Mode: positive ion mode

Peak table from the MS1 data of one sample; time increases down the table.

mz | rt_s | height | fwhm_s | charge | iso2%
224.075 | 175 | 8.8e3 | 3 | - | -
583.800 | 175 | 2.8e4 | 2 | 2 | -
628.335 | 175 | 7.5e3 | 3 | - | -
471.259 | 176 | 3.9e4 | 2 | - | -
471.009 | 176 | 3.4e4 | 2 | 2 | -
394.861 | 176 | 3.1e4 | 2 | 3 | -
591.785 | 176 | 2.6e4 | 2 | 2 | -
627.679 | 176 | 1.7e4 | 3 | 3 | -
471.762 | 176 | 9.6e3 | 2 | - | -
604.325 | 176 | 5.8e3 | 2 | 3 | -
564.318 | 176 | 3.9e4 | 2 | 2 | -
626.152 | 176 | 9.4e3 | 2 | - | -
421.973 | 176 | 7.7e3 | 1 | - | -
602.776 | 176 | 6.0e3 | 2 | 2 | -
782.676 | 176 | 8.3e3 | 2 | - | -
389.198 | 176 | 7.5e3 | 2 | 3 | -
782.428 | 176 | 7.5e3 | 2 | 2 | -
562.288 | 176 | 7.3e3 | 2 | 3 | -
422.219 | 176 | 6.4e3 | 2 | - | -
528.789 | 176 | 6.2e3 | 3 | - | -
465.239 | 177 | 6.7e3 | 1 | 3 | -
400.241 | 177 | 3.8e4 | 2 | 1 | -
610.842 | 177 | 2.3e4 | 2 | 2 | -
514.802 | 177 | 1.7e4 | 2 | 2 | -
412.878 | 177 | 1.6e4 | 3 | 3 | -
441.268 | 177 | 1.0e4 | 2 | 2 | -
400.907 | 177 | 9.5e3 | 2 | 3 | -
618.820 | 177 | 8.3e3 | 2 | 2 | -
621.836 | 177 | 6.2e3 | 2 | - | -
671.811 | 177 | 2.0e4 | 2 | 2 | -
460.861 | 177 | 9.5e3 | 2 | 3 | -
375.424 | 177 | 8.1e3 | 2 | - | -
345.896 | 177 | 7.2e3 | 2 | - | -
449.209 | 177 | 7.1e3 | 3 | - | -
346.147 | 177 | 5.8e3 | 2 | - | -
499.891 | 178 | 8.2e3 | 2 | 3 | -
571.331 | 178 | 7.2e3 | 3 | 2 | -
375.172 | 178 | 7.9e3 | 2 | 2 | -
564.358 | 178 | 2.2e4 | 2 | 1 | -
569.313 | 178 | 1.4e4 | 2 | - | -
606.841 | 178 | 9.0e3 | 2 | - | -
712.806 | 178 | 5.8e3 | 2 | 2 | -
374.226 | 179 | 7.7e3 | 2 | - | -
673.351 | 179 | 6.2e3 | 2 | - | -
441.294 | 179 | 1.2e4 | 2 | 2 | -
703.785 | 179 | 6.6e3 | 2 | - | -
684.815 | 180 | 1.1e4 | 3 | 2 | -
469.528 | 180 | 7.2e3 | 2 | 3 | -
717.783 | 180 | 5.7e3 | 2 | - | -
616.996 | 180 | 7.0e3 | 3 | 3 | -
702.694 | 180 | 6.4e3 | 2 | 3 | -
660.338 | 181 | 6.7e3 | 3 | 2 | -
556.328 | 181 | 6.1e3 | 3 | 2 | -
198.940 | 181 | 1.7e4 | 1 | - | -
151.034 | 181 | 9.7e3 | 3 | - | -
120.080 | 181 | 8.1e3 | 1 | - | -
273.955 | 181 | 8.1e3 | 29 | - | -
231.905 | 181 | 7.3e3 | 5 | - | -
508.027 | 181 | 2.3e4 | 2 | - | -
507.775 | 181 | 2.0e4 | 2 | 2 | -
496.286 | 181 | 8.1e3 | 2 | 3 | -
676.696 | 181 | 7.4e3 | 3 | 3 | -
272.933 | 181 | 6.9e3 | 83 | - | -
617.586 | 182 | 6.1e3 | 2 | - | -
239.966 | 182 | 5.6e3 | 4 | - | -
613.341 | 182 | 1.1e4 | 1 | - | -
652.026 | 182 | 8.5e3 | 3 | 3 | -
608.384 | 182 | 1.6e4 | 2 | 1 | -
553.947 | 182 | 8.3e3 | 2 | 3 | -
620.011 | 183 | 7.1e3 | 2 | 1 | -
646.841 | 183 | 1.2e4 | 2 | 2 | -
399.941 | 183 | 6.5e3 | 2 | - | -
457.007 | 183 | 6.4e3 | 2 | - | -
457.260 | 183 | 5.8e3 | 3 | - | -
520.269 | 184 | 3.7e4 | 2 | 3 | -
532.921 | 184 | 6.9e3 | 2 | 3 | -
463.214 | 184 | 6.1e3 | 2 | - | -
540.039 | 184 | 1.4e4 | 2 | 2 | -
539.790 | 184 | 1.3e4 | 2 | 2 | -
779.898 | 184 | 9.0e3 | 2 | 2 | -
689.363 | 184 | 8.5e3 | 2 | 2 | -
689.116 | 184 | 7.9e3 | 2 | 2 | -
551.493 | 184 | 7.7e3 | 2 | - | -
552.095 | 184 | 5.9e3 | 1 | - | -
258.215 | 184 | 4.5e4 | 2 | 2 | -
515.419 | 184 | 3.0e4 | 2 | 1 | -
551.693 | 184 | 1.2e4 | 3 | - | -
551.896 | 184 | 9.3e3 | 2 | - | -
408.211 | 184 | 8.9e3 | 2 | - | -
817.932 | 185 | 1.0e4 | 2 | 2 | -
491.940 | 185 | 2.0e4 | 2 | - | -
558.279 | 185 | 1.1e4 | 3 | 3 | -
481.235 | 185 | 1.1e4 | 2 | 3 | -
418.202 | 185 | 8.1e3 | 2 | 2 | -
556.990 | 185 | 4.0e4 | 2 | 3 | -
427.483 | 185 | 9.9e3 | 2 | 2 | -
834.978 | 185 | 9.7e3 | 3 | 1 | -
569.637 | 185 | 9.6e3 | 2 | 3 | -
427.730 | 185 | 8.4e3 | 3 | - | -
652.407 | 185 | 1.3e4 | 2 | 1 | -
